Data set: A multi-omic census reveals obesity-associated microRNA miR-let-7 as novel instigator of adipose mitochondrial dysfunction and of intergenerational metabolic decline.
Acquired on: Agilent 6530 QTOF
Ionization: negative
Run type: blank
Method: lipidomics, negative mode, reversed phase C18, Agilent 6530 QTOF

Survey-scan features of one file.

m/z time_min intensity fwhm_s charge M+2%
239.060 2.18 1.0e3 3 - -
423.152 2.19 1.5e3 10 1 -
311.172 2.19 1.2e3 14 - -
303.004 2.19 9.3e2 25 - -
401.137 2.20 1.4e3 24 - -
325.187 2.20 1.0e3 28 - -
171.138 2.20 9.5e2 13 - -
417.325 2.22 1.0e3 15 - -
300.011 2.23 1.5e3 20 - -
181.075 2.23 1.4e3 25 - -
146.971 2.24 1.5e3 2 - -
482.152 2.24 1.0e3 9 - -
478.989 2.24 9.5e2 17 - -
335.037 2.25 1.2e3 12 - -
455.111 2.26 1.1e3 14 - -
157.088 2.28 1.0e3 19 - -
180.977 2.28 9.2e2 8 - -
441.254 2.29 1.2e3 25 - -
219.008 2.30 1.5e3 5 - -
277.194 2.30 1.3e3 6 - -
390.295 2.30 9.5e2 41 - -
221.015 2.31 1.7e3 5 - -
292.025 2.31 1.1e3 4 - -
282.258 2.32 1.1e3 4 - -
585.341 2.32 1.1e3 10 - -
555.340 2.32 1.0e3 9 - -
340.128 2.32 1.4e3 82 - -
300.011 2.33 1.4e3 19 - -
291.014 2.34 1.2e3 2 - -
632.363 2.34 9.1e2 7 - -
138.023 2.35 1.6e3 63 - -
372.314 2.36 1.3e3 5 - -
422.143 2.37 1.4e3 8 - -
430.161 2.37 1.2e3 32 - -
221.019 2.37 1.3e3 3 - -
283.036 2.38 1.2e3 8 - -
195.997 2.38 9.2e2 4 - -
269.249 2.39 1.4e3 8 - -
195.087 2.39 1.3e3 5 - -
423.154 2.40 1.6e3 7 - -
171.103 2.40 1.4e3 13 - -
197.055 2.40 1.3e3 4 - -
423.149 2.41 1.5e3 5 - -
219.006 2.42 1.2e3 11 - -
266.154 2.42 1.2e3 19 - -
381.233 2.42 1.2e3 19 - -
791.022 2.42 9.5e2 22 - -
277.190 2.42 1.3e3 8 - -
347.154 2.43 9.9e2 20 - -
179.059 2.44 1.3e3 59 - -
255.017 2.44 1.3e3 13 - -
520.910 2.44 9.4e2 30 - -
417.321 2.45 1.1e3 14 - -
221.009 2.46 1.5e3 4 - -
422.150 2.47 1.5e3 8 - -
500.177 2.47 1.3e3 47 - -
226.984 2.47 1.1e3 22 - -
277.186 2.47 1.5e3 6 - -
983.014 2.47 1.2e3 9 - -
401.138 2.48 1.3e3 53 - -
482.153 2.48 9.8e2 11 - -
417.036 2.51 1.0e3 28 - -
283.041 2.52 1.3e3 9 - -
157.088 2.52 9.6e2 4 - -
335.039 2.52 9.5e2 8 - -
282.255 2.52 1.5e3 67 - -
292.032 2.53 1.1e3 5 - -
160.978 2.53 1.0e3 7 - -
181.074 2.54 1.3e3 21 - -
417.223 2.54 1.2e3 6 1 -
511.310 2.54 9.2e2 7 - -
239.128 2.55 9.8e2 9 - -
422.151 2.56 1.4e3 3 - -
455.108 2.56 9.7e2 15 - -
297.250 2.56 9.6e2 4 - -
221.018 2.57 1.3e3 5 - -
325.184 2.57 1.1e3 4 - -
381.234 2.57 1.1e3 3 - -
382.014 2.57 9.8e2 7 - -
155.004 2.58 1.6e3 11 - -
311.173 2.59 1.6e3 31 - -
422.149 2.60 1.5e3 5 - -
444.334 2.60 1.2e3 6 - -
203.030 2.60 1.1e3 8 - -
352.217 2.60 9.6e2 40 - -
441.256 2.61 1.3e3 26 - -
283.039 2.61 1.3e3 22 - -
321.004 2.61 9.4e2 9 - -
121.035 2.61 1.5e3 20 - -
269.247 2.61 1.4e3 9 - -
417.326 2.61 9.5e2 4 - -
253.036 2.62 1.2e3 5 - -
588.335 2.63 9.5e2 10 - -
325.189 2.64 1.7e3 9 1 -
217.165 2.64 1.2e3 2 - -
378.102 2.64 9.1e2 18 - -
319.234 2.66 1.3e3 30 - -
339.203 2.66 9.4e2 17 - -
160.980 2.67 1.2e3 5 - -
671.413 2.68 9.7e2 6 - -
712.442 2.69 1.0e3 12 1 -
253.034 2.69 9.6e2 6 - -
269.092 2.70 1.0e3 9 - -
226.983 2.70 1.0e3 32 - -
171.138 2.71 1.2e3 16 - -
203.035 2.71 1.0e3 10 - -
485.275 2.71 9.3e2 4 - -
381.234 2.71 1.4e3 43 - -
497.297 2.71 1.3e3 6 - -
500.178 2.71 1.2e3 33 - -
294.182 2.71 1.2e3 7 - -
157.087 2.71 9.5e2 7 - -
507.367 2.72 1.1e3 4 - -
377.095 2.72 1.0e3 19 - -
295.232 2.72 1.0e3 7 - -
773.482 2.72 1.0e3 8 - -
335.034 2.72 9.6e2 4 - -
216.941 2.73 1.3e3 3 - -
159.079 2.73 9.8e2 3 - -
519.368 2.73 9.2e2 4 1 -
310.182 2.73 9.1e2 19 - -
155.032 2.74 9.6e2 9 - -
490.282 2.75 1.6e3 17 - -
425.260 2.76 1.1e3 16 - -
523.367 2.76 1.6e3 5 - -
448.179 2.76 1.1e3 44 - -
668.416 2.76 9.2e2 14 - -
433.333 2.78 1.6e3 7 1 -
277.191 2.78 1.4e3 3 - -
255.014 2.78 1.2e3 14 - -
280.239 2.79 1.3e3 19 - -
431.180 2.80 1.1e3 8 - -
292.027 2.80 1.0e3 6 - -
234.980 2.81 1.5e3 24 - -
300.013 2.81 1.2e3 9 - -
422.153 2.81 1.5e3 14 - -
587.005 2.81 9.7e2 46 - -
180.976 2.83 9.3e2 22 - -
729.459 2.84 1.3e3 8 1 -
146.974 2.85 1.4e3 27 - -
195.084 2.85 1.4e3 5 - -
335.036 2.85 1.2e3 8 - -
255.012 2.85 1.0e3 5 - -
669.422 2.85 9.7e2 10 - -
255.017 2.85 1.1e3 17 - -
171.102 2.86 1.5e3 31 - -
239.203 2.86 1.0e3 9 - -
242.178 2.87 1.4e3 6 - -
441.254 2.87 1.1e3 3 - -
294.182 2.88 9.3e2 7 - -
956.976 2.89 1.6e3 123 - -
490.285 2.89 1.5e3 31 - -
349.241 2.90 1.2e3 21 - -
847.543 2.90 1.1e3 8 1 39
284.270 2.90 1.0e3 29 - -
624.390 2.90 1.0e3 12 - -
155.007 2.92 1.6e3 3 - -
541.375 2.93 1.1e3 4 - -
403.125 2.93 1.1e3 23 - -
203.028 2.93 9.9e2 5 - -
239.095 2.94 1.6e3 10 - -
454.122 2.94 1.3e3 7 - -
473.286 2.95 1.2e3 10 - -
361.244 2.95 1.1e3 9 - -
321.005 2.96 1.0e3 12 - -
354.213 2.96 9.2e2 5 - -
685.437 2.97 1.5e3 6 1 -
255.013 2.98 1.1e3 6 - -
121.035 2.99 1.6e3 31 - -
388.032 2.99 1.2e3 47 - -
157.089 2.99 1.0e3 10 - -
735.466 3.00 1.2e3 5 - -
202.036 3.00 1.1e3 11 - -
239.202 3.00 9.5e2 4 - -
195.996 3.00 9.5e2 6 - -
277.186 3.00 1.7e3 19 - -
253.033 3.00 1.3e3 3 - -
803.524 3.00 1.3e3 4 1 -
475.217 3.00 1.2e3 2 - -
155.002 3.00 1.2e3 3 - -
482.155 3.00 1.1e3 25 - -
209.011 3.00 9.5e2 5 - -
240.979 3.00 9.3e2 12 - -
665.248 3.01 1.4e3 5 - -
269.093 3.01 9.4e2 5 - -
413.224 3.02 1.6e3 5 - -
340.213 3.02 1.6e3 5 - -
495.228 3.02 1.6e3 5 1 -
577.231 3.02 1.5e3 5 - -
659.233 3.02 1.3e3 5 - -
441.259 3.02 1.3e3 7 - -
430.159 3.02 1.1e3 16 - -
181.074 3.03 1.3e3 32 - -
197.052 3.04 1.4e3 8 - -
179.059 3.04 1.3e3 38 - -
340.128 3.04 1.3e3 17 - -
879.545 3.04 1.0e3 5 - -
217.162 3.04 9.9e2 6 - -
291.202 3.05 1.7e3 44 - -
715.035 3.05 1.0e3 29 - -
134.050 3.05 9.1e2 38 - -
277.192 3.05 1.3e3 5 - -
475.209 3.05 1.1e3 2 - -
226.983 3.05 1.0e3 15 - -
280.982 3.05 9.8e2 33 - -
291.204 3.06 1.7e3 5 - -
157.125 3.06 1.4e3 104 - -
159.081 3.06 1.3e3 8 - -
374.999 3.06 1.2e3 4 - -
365.269 3.06 1.1e3 4 - -
523.363 3.06 9.9e2 4 - -
709.021 3.07 1.5e3 136 - -
983.008 3.07 1.2e3 68 - -
219.011 3.08 1.2e3 14 - -
217.125 3.09 1.7e3 6 - -
819.524 3.09 1.0e3 7 1 -
735.462 3.09 9.7e2 4 - -
341.270 3.09 9.7e2 20 - -
635.366 3.09 9.2e2 4 - -
423.148 3.10 1.1e3 4 - -
321.008 3.10 9.2e2 8 - -
96.971 3.10 1.1e3 30 - -
169.062 3.10 9.2e2 4 - -
423.152 3.11 1.5e3 9 - -
160.064 3.11 9.1e2 10 - -
146.974 3.12 1.4e3 41 - -
325.189 3.12 1.2e3 19 - -
655.419 3.12 1.2e3 10 - -
297.081 3.12 9.1e2 4 - -
759.496 3.13 1.6e3 5 1 -
691.442 3.13 1.5e3 9 - -
277.187 3.13 1.4e3 6 - -
297.247 3.13 1.1e3 20 - -
403.007 3.13 1.0e3 32 - -
255.014 3.13 9.7e2 3 - -
253.036 3.14 1.6e3 29 - -
311.175 3.14 1.2e3 3 - -
835.523 3.14 1.1e3 8 - -
197.054 3.14 1.7e3 23 - -
300.012 3.14 1.4e3 30 - -
283.038 3.15 1.3e3 18 - -
403.124 3.15 1.0e3 26 - -
430.162 3.15 9.8e2 9 - -
338.238 3.16 1.1e3 27 - -
195.999 3.16 9.2e2 9 - -
475.215 3.17 9.6e2 25 - -
319.232 3.18 1.0e3 10 - -
217.122 3.19 1.6e3 4 - -
715.468 3.19 9.2e2 4 - -
444.984 3.19 9.6e2 23 - -
157.086 3.19 9.3e2 8 - -
240.983 3.20 9.5e2 5 - -
775.498 3.21 1.2e3 5 1 -
441.002 3.21 1.2e3 19 - -
321.004 3.21 1.1e3 9 - -
234.978 3.21 9.9e2 7 - -
270.257 3.22 1.1e3 6 - -
375.181 3.23 9.5e2 14 - -
422.142 3.24 1.6e3 3 - -
597.388 3.24 1.5e3 7 1 -
417.225 3.24 9.3e2 16 - -
619.414 3.24 9.3e2 6 - -
382.013 3.24 9.2e2 8 - -
232.979 3.24 9.2e2 14 - -
647.418 3.25 1.7e3 9 1 -
181.073 3.25 1.4e3 7 - -
791.496 3.25 1.3e3 9 1 42
223.144 3.26 1.3e3 3 - -
401.139 3.26 1.1e3 3 - -
655.426 3.26 9.5e2 13 - -
516.388 3.28 1.2e3 5 - -
121.037 3.28 1.2e3 5 - -
217.164 3.28 9.4e2 7 - -
155.008 3.29 1.5e3 3 - -
160.978 3.29 1.4e3 48 - -
267.238 3.29 1.3e3 5 - -
472.363 3.29 9.3e2 9 - -
217.126 3.29 1.7e3 5 - -
285.184 3.29 9.3e2 6 - -
157.087 3.30 1.1e3 4 - -
171.138 3.30 1.1e3 4 - -
234.981 3.30 1.1e3 8 - -
98.945 3.30 9.5e2 45 - -
422.141 3.31 1.6e3 5 - -
311.170 3.32 1.1e3 6 - -
387.149 3.33 9.2e2 4 - -
283.041 3.34 1.2e3 4 - -
665.464 3.34 9.7e2 6 1 -
335.223 3.34 1.7e3 28 - -
155.005 3.34 1.3e3 2 - -
325.187 3.34 1.1e3 22 - -
221.007 3.34 1.0e3 7 - -
195.995 3.34 9.6e2 4 - -
319.235 3.34 9.4e2 18 - -
611.401 3.34 9.3e2 6 - -
731.474 3.35 1.4e3 6 1 -
611.395 3.35 1.1e3 4 - -
218.937 3.35 1.0e3 35 - -
98.944 3.35 9.4e2 5 - -
195.084 3.36 1.4e3 7 - -
96.971 3.36 1.0e3 11 - -
423.149 3.37 1.5e3 10 - -
219.008 3.37 1.1e3 7 - -
285.185 3.37 9.3e2 4 - -
382.013 3.39 9.6e2 11 - -
520.910 3.39 9.6e2 15 - -
181.078 3.39 9.2e2 4 - -
305.218 3.39 1.6e3 2 - -
747.470 3.39 1.5e3 9 1 -
422.147 3.39 1.5e3 9 - -
603.392 3.39 1.5e3 9 1 -
672.459 3.39 1.0e3 5 - -
785.007 3.39 9.5e2 36 - -
240.983 3.39 9.4e2 8 - -
277.189 3.41 1.4e3 11 - -
333.280 3.41 1.1e3 5 - -
253.032 3.41 1.1e3 3 - -
217.165 3.42 1.0e3 6 - -
280.240 3.43 1.0e3 15 - -
134.049 3.43 1.3e3 13 - -
401.138 3.43 1.0e3 7 - -
388.037 3.44 9.2e2 3 - -
455.109 3.45 9.9e2 23 - -
390.295 3.45 9.8e2 23 - -
375.180 3.45 9.7e2 4 - -
403.008 3.46 1.1e3 40 - -
255.365 3.46 1.1e3 7 - -
669.472 3.47 9.4e2 11 - -
217.125 3.48 1.7e3 8 - -
423.153 3.48 1.3e3 3 - -
621.437 3.48 1.1e3 8 1 -
441.252 3.48 1.0e3 3 - -
195.994 3.48 1.0e3 6 - -
417.327 3.48 1.0e3 3 - -
283.037 3.49 1.5e3 7 - -
375.000 3.50 1.5e3 2 - -
465.314 3.50 1.3e3 3 - -
687.448 3.51 1.6e3 5 1 -
403.126 3.51 1.2e3 10 - -
792.862 3.51 1.2e3 24 - -
203.032 3.51 1.1e3 10 - -
744.989 3.51 9.7e2 3 - -
501.236 3.51 9.2e2 2 - -
703.444 3.52 1.7e3 8 1 29
307.269 3.52 1.5e3 8 - -
216.939 3.52 1.0e3 10 - -
159.080 3.53 1.2e3 5 - -
305.221 3.54 1.7e3 15 - -
195.999 3.54 1.0e3 7 - -
352.220 3.54 9.6e2 21 - -
134.047 3.55 9.3e2 5 - -
221.014 3.56 9.3e2 6 - -
422.139 3.57 1.7e3 10 - -
197.053 3.57 1.5e3 17 - -
171.102 3.58 1.6e3 40 - -
283.040 3.58 1.2e3 8 - -
234.978 3.58 1.1e3 13 - -
255.019 3.58 1.1e3 7 - -
449.000 3.58 1.1e3 16 - -
300.013 3.58 1.0e3 10 - -
478.990 3.58 9.7e2 5 - -
625.449 3.59 1.0e3 10 - -
417.039 3.61 1.1e3 22 - -
155.004 3.62 1.5e3 5 - -
401.137 3.62 1.2e3 11 - -
325.186 3.62 1.1e3 9 - -
577.412 3.63 1.0e3 7 - -
398.233 3.63 9.7e2 27 - -
381.233 3.63 9.1e2 5 - -
441.006 3.63 9.7e2 13 - -
338.240 3.64 1.1e3 4 - -
347.153 3.64 9.6e2 3 - -
444.986 3.65 1.1e3 32 - -
280.238 3.65 9.2e2 35 - -
377.095 3.66 1.1e3 20 - -
121.035 3.67 1.7e3 72 - -
317.287 3.67 1.3e3 5 - -
202.035 3.67 1.2e3 18 - -
448.177 3.67 9.3e2 42 - -
422.148 3.67 1.4e3 6 - -
417.317 3.67 1.1e3 3 - -
365.034 3.67 9.7e2 10 - -
179.059 3.68 1.3e3 21 - -
217.165 3.68 1.0e3 25 - -
490.285 3.68 9.5e2 5 - -
216.940 3.69 1.1e3 14 - -
187.097 3.69 9.3e2 24 - -
523.255 3.70 1.1e3 5 - -
659.416 3.70 1.1e3 11 1 -
611.286 3.71 1.7e3 5 1 -
351.251 3.71 1.1e3 23 - -
368.244 3.71 1.1e3 3 - -
520.913 3.71 1.0e3 13 - -
693.281 3.71 9.4e2 5 - -
255.014 3.71 9.4e2 12 - -
381.240 3.72 1.2e3 3 - -
277.188 3.72 1.5e3 17 - -
615.312 3.73 1.3e3 5 - -
234.980 3.73 1.2e3 40 - -
454.281 3.73 9.9e2 5 - -
